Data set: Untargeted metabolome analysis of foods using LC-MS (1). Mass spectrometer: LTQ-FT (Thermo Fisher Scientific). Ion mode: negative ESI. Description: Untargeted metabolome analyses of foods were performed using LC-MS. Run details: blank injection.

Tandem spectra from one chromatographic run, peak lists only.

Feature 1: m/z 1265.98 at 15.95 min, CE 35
strong (>30%): 1106.00
medium (5-30%): 1266.06 1116.19

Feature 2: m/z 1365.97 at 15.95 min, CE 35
strong (>30%): 1206.22 1078.17 866.56

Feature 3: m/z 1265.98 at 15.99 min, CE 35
strong (>30%): 1105.97 608.38

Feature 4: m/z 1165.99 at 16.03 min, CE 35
strong (>30%): 1005.95
medium (5-30%): 906.22
weak (<5%): 806.17 1133.59

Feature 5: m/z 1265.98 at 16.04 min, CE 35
strong (>30%): 1106.01 906.38 824.22

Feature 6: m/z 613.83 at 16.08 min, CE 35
strong (>30%): 613.89 582.93 578.29 581.94 569.55
medium (5-30%): 556.73 595.26 590.31 180.76

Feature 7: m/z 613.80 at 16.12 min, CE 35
strong (>30%): 595.84 568.01 581.34
medium (5-30%): 546.28 523.89 566.70 573.71 604.25 580.45 556.60 594.78

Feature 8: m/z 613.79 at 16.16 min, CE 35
strong (>30%): 590.54 604.39 567.83 595.97 591.70
medium (5-30%): 581.38 566.80 523.82 525.97 568.70 586.66

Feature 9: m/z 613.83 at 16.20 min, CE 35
strong (>30%): 595.39 549.64 596.68 569.90 567.87
medium (5-30%): 577.51 389.22 587.41 566.64 572.43 467.90

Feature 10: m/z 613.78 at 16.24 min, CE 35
strong (>30%): 567.68 549.21 569.69 459.84
medium (5-30%): 595.60 597.47 527.82 566.41 563.75 568.79 576.90

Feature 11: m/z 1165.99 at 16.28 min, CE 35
strong (>30%): 1006.08
medium (5-30%): 1111.19

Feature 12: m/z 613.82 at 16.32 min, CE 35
strong (>30%): 567.92 604.62 567.08 590.44 570.08
medium (5-30%): 613.69 598.65

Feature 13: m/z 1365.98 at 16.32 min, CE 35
strong (>30%): 1206.17

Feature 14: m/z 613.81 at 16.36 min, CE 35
strong (>30%): 605.34 581.04 567.62 595.89
medium (5-30%): 575.90 568.40 569.77 499.83 589.88 382.17
weak (<5%): 525.40 581.78

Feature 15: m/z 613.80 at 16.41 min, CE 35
strong (>30%): 581.35 595.66 553.03
medium (5-30%): 577.68 368.91 523.78 551.75 569.79 604.34

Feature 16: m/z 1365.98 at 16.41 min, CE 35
strong (>30%): 1232.62
medium (5-30%): 1225.39

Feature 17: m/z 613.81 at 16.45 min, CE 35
strong (>30%): 567.97 590.35 558.45 567.06 233.82 540.74 445.92 584.45
medium (5-30%): 595.43 550.33 523.84 576.18 569.92

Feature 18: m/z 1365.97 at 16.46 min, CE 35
strong (>30%): 1206.44

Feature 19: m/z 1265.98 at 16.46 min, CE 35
strong (>30%): 1106.02 1003.99
medium (5-30%): 1233.94

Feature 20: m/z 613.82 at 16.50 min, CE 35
strong (>30%): 581.41 604.73 595.84 567.24
medium (5-30%): 605.38 591.10 568.02 589.81 570.94
weak (<5%): 613.71

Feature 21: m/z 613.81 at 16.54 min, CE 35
strong (>30%): 574.98 503.93 596.05 581.38 547.35 604.93
medium (5-30%): 499.25 522.72 568.10 481.70

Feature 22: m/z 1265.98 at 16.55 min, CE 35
strong (>30%): 1106.06
medium (5-30%): 906.08

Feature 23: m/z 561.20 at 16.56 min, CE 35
strong (>30%): 537.41 543.77 514.73 551.84 516.81 545.87 498.96
medium (5-30%): 542.65 529.95 538.82 532.93 529.19 487.82 515.79 520.18 475.44 474.66 486.87 558.70

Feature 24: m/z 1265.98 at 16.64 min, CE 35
strong (>30%): 1106.06
weak (<5%): 824.10 1005.89

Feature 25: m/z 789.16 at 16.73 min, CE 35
strong (>30%): 771.08
medium (5-30%): 742.80 699.79 779.65 743.73 675.75

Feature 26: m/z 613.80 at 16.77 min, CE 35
strong (>30%): 581.47 604.40 595.04 586.97 570.28
medium (5-30%): 596.02 505.93 580.70 467.98 545.79 479.35 591.84 613.86 603.79 567.86 566.96

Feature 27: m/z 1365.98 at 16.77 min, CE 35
strong (>30%): 923.83

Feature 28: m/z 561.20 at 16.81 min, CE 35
strong (>30%): 542.85 507.48 514.66 552.66
medium (5-30%): 529.72 515.93 551.86 538.05 500.07 515.30 415.71 498.41 505.90

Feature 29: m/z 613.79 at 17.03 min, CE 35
strong (>30%): 581.41 569.98 604.58 568.03 539.26 595.90 523.71 530.83 607.01 586.25
medium (5-30%): 596.81 573.04 590.95 535.69

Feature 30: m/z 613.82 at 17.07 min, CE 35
strong (>30%): 590.18 577.73 604.83 509.86 567.64 599.77 526.14 493.73
medium (5-30%): 603.62 571.19
